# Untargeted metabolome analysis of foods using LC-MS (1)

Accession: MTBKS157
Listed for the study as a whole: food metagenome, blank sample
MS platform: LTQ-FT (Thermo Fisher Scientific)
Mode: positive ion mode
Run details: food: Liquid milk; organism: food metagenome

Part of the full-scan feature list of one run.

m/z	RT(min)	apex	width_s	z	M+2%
875.774	14.87	7.3e3	71	-	-
525.669	14.87	6.5e3	40	-	-
495.021	14.87	6.0e3	72	-	-
526.162	14.87	4.5e3	48	-	-
883.764	14.93	9.2e3	16	2	-
730.217	14.93	4.5e3	52	-	-
612.644	14.97	8.7e3	107	-	-
637.148	14.97	7.6e3	26	-	-
1127.620	14.97	5.8e3	15	-	-
707.071	14.97	2.9e3	39	-	-
711.196	15.02	6.3e3	69	-	-
821.165	15.02	4.9e3	36	-	-
685.410	15.07	3.0e3	37	-	-
962.233	15.10	8.1e3	11	-	-
484.141	15.10	2.7e3	13	-	-
524.183	15.15	7.4e3	73	-	-
967.415	15.15	6.5e3	89	-	-
615.793	15.15	3.9e3	20	-	-
685.099	15.15	3.8e3	65	-	-
867.266	15.20	4.5e3	17	-	-
385.092	15.30	9.0e3	233	-	-
805.184	15.30	6.2e3	97	-	-
287.162	15.30	4.0e3	80	-	-
423.089	15.30	3.6e3	57	-	-
748.645	15.35	6.8e3	30	-	-
705.280	15.35	3.2e3	16	-	-
962.239	15.39	7.9e3	73	-	-
838.126	15.39	6.3e3	30	-	-
495.016	15.39	4.2e3	38	-	-
867.294	15.39	3.1e3	18	-	-
224.076	15.43	4.2e3	36	-	-
899.244	15.48	6.8e3	18	-	-
367.110	15.48	2.9e3	30	-	-
902.211	15.52	3.9e3	20	-	-
671.962	15.52	3.3e3	40	-	-
429.239	15.52	3.3e3	27	-	-
433.092	15.52	2.6e3	107	-	-
562.950	15.56	8.6e3	64	-	-
232.065	15.56	5.9e3	116	-	-
675.744	15.56	4.7e3	16	-	-
437.968	15.56	3.9e3	32	-	-
697.735	15.56	3.4e3	27	-	-
381.044	15.56	2.8e3	27	-	-
408.104	15.56	2.8e3	17	-	-
780.161	15.56	2.7e3	35	-	-
537.203	15.60	3.7e3	85	-	-
610.562	15.60	3.4e3	55	-	-
562.071	15.65	4.3e3	58	-	-
685.020	15.65	3.1e3	57	-	-
235.168	15.65	2.6e3	14	-	-
867.277	15.70	4.4e3	25	-	-
266.232	15.70	4.1e3	97	-	-
517.716	15.76	6.1e3	106	-	-
634.217	15.76	4.1e3	68	-	-
244.092	15.80	4.6e3	22	-	-
1051.296	15.80	3.6e3	30	-	-
558.172	15.84	3.7e3	49	-	-
615.786	15.84	3.7e3	60	-	-
586.208	15.93	2.0e4	36	-	-
774.129	15.93	3.8e3	15	-	-
1120.603	15.97	5.1e3	88	-	-
713.700	15.97	4.0e3	73	-	-
776.144	16.01	5.7e3	24	-	-
525.667	16.01	4.5e3	77	-	-
868.278	16.05	3.1e3	21	-	-
750.203	16.10	6.9e3	69	-	-
1124.107	16.10	4.6e3	25	-	-
547.210	16.10	3.4e3	14	-	-
932.146	16.10	3.1e3	33	-	-
207.159	16.10	2.9e3	62	-	-
563.207	16.16	9.6e3	61	-	-
805.178	16.16	4.7e3	132	-	-
838.139	16.23	4.8e3	48	-	-
408.106	16.23	3.6e3	59	-	-
709.192	16.34	4.0e4	245	-	-
564.214	16.34	5.0e3	118	-	-
685.100	16.34	3.9e3	19	-	-
433.021	16.34	3.8e3	49	-	-
685.387	16.34	2.6e3	41	-	-
755.203	16.38	5.4e3	72	-	-
650.223	16.38	4.4e3	86	-	-
526.159	16.38	3.8e3	96	-	-
674.487	16.38	2.8e3	29	-	-
765.211	16.38	2.8e3	25	-	-
1051.314	16.43	5.8e3	101	-	-
559.103	16.43	4.0e3	38	-	-
780.154	16.43	3.1e3	32	-	-
387.087	16.46	5.6e3	126	-	-
705.216	16.46	4.4e3	19	-	-
730.211	16.46	3.9e3	115	-	-
836.117	16.50	4.5e3	41	-	-
839.167	16.50	4.0e3	60	-	-
367.081	16.55	5.7e3	183	-	-
563.829	16.55	5.1e3	36	-	-
289.091	16.55	4.3e3	139	-	-
533.655	16.59	6.2e3	56	-	-
748.638	16.59	4.9e3	67	-	-
634.220	16.59	3.1e3	27	-	-
875.764	16.64	4.6e3	41	-	-
519.208	16.70	5.4e3	25	-	-
610.566	16.70	3.7e3	31	-	-
304.248	16.82	3.0e3	29	-	-
547.150	16.82	2.8e3	24	-	-
1124.102	16.86	4.9e3	31	-	-
235.169	16.86	3.0e3	52	-	-
774.123	16.91	3.3e3	16	-	-
495.021	16.95	2.8e3	31	-	-
650.226	16.98	3.6e3	35	-	-
433.019	16.98	3.6e3	60	-	-
615.790	16.98	3.3e3	16	-	-
755.377	17.13	3.2e3	32	-	-
747.088	17.18	6.0e3	112	-	-
808.180	17.18	2.6e3	30	-	-
388.182	17.23	4.8e3	68	-	-
1125.863	17.23	3.2e3	25	-	-
475.200	17.23	3.2e3	18	-	-
671.960	17.23	3.0e3	15	-	-
838.130	17.28	4.2e3	68	-	-
697.222	17.28	3.7e3	69	-	-
610.565	17.33	4.3e3	13	-	-
674.484	17.33	2.8e3	23	-	-
901.211	17.38	3.0e3	26	-	-
696.223	17.41	7.7e3	35	2	-
711.693	17.41	4.8e3	13	-	-
959.671	17.41	4.4e3	21	-	-
780.153	17.41	3.2e3	39	-	-
456.182	17.45	9.4e3	268	-	-
839.147	17.45	5.4e3	24	-	-
710.196	17.48	1.2e4	99	1	-
1051.322	17.48	7.0e3	32	-	-
525.170	17.48	4.8e3	47	-	-
564.212	17.48	3.6e3	71	-	-
586.193	17.48	2.6e3	23	-	-
537.206	17.51	3.5e3	17	-	-
1080.275	17.56	6.6e3	26	-	-
1054.315	17.56	6.3e3	53	-	-
519.210	17.56	5.3e3	66	-	-
714.201	17.56	4.4e3	47	-	-
736.160	17.56	4.3e3	18	-	-
542.643	17.56	3.1e3	18	-	-
437.061	17.61	1.4e4	35	-	-
613.820	17.61	9.4e3	21	-	-
199.988	17.61	3.9e3	17	-	-
563.830	17.61	3.8e3	32	-	-
1081.250	17.61	3.1e3	31	-	-
1122.345	17.61	3.1e3	24	-	-
576.095	17.61	2.6e3	37	-	-
755.197	17.67	5.7e3	49	-	-
765.205	17.67	4.1e3	65	-	-
526.162	17.67	3.7e3	27	-	-
160.133	17.67	3.0e3	19	-	-
1051.312	17.72	6.4e3	52	-	-
713.701	17.72	4.9e3	95	-	-
673.216	17.72	3.7e3	49	-	-
730.218	17.72	3.5e3	28	-	-
1121.997	17.72	2.7e3	36	-	-
875.271	17.76	7.2e3	53	-	-
884.265	17.76	5.8e3	50	-	-
1065.307	17.76	4.1e3	32	-	-
442.104	17.76	4.0e3	64	-	-
487.168	17.76	3.6e3	22	-	-
696.716	17.76	3.6e3	14	-	-
413.086	17.81	7.4e3	213	-	-
650.225	17.84	3.6e3	36	-	-
1054.810	17.88	4.4e3	34	-	-
558.178	17.88	3.9e3	78	-	-
634.215	17.91	3.2e3	40	-	-
1044.381	17.96	6.7e3	60	1	-
875.771	17.96	5.5e3	89	-	-
388.179	17.96	4.9e3	36	-	-
561.193	17.96	4.7e3	32	-	-
374.165	17.96	4.7e3	42	-	-
748.641	17.96	4.2e3	45	-	-
711.693	17.96	3.6e3	40	-	-
704.263	18.00	1.8e4	117	-	-
959.683	18.00	5.2e3	16	-	-
610.566	18.00	4.3e3	32	-	-
1080.274	18.04	5.3e3	26	-	-
755.204	18.04	4.7e3	102	-	-
696.726	18.04	3.9e3	15	-	-
883.756	18.08	8.8e3	93	-	-
540.636	18.08	3.6e3	83	-	-
867.780	18.08	2.9e3	17	-	-
741.171	18.08	2.8e3	15	-	-
1120.592	18.12	4.0e3	26	-	-
459.088	18.12	3.4e3	62	-	-
675.746	18.16	3.6e3	29	-	-
1054.326	18.16	3.4e3	38	-	-
650.217	18.16	3.2e3	29	-	-
780.169	18.16	3.1e3	26	-	-
805.192	18.20	3.5e3	17	-	-
780.155	18.25	3.3e3	26	-	-
784.222	18.29	4.5e3	24	-	-
547.206	18.29	3.1e3	19	-	-
287.221	18.32	7.4e3	313	-	-
747.079	18.32	5.0e3	21	-	-
371.083	18.32	5.0e3	147	-	-
163.060	18.32	3.1e3	134	-	-
474.192	18.35	1.3e4	208	-	-
685.098	18.35	3.1e3	22	-	-
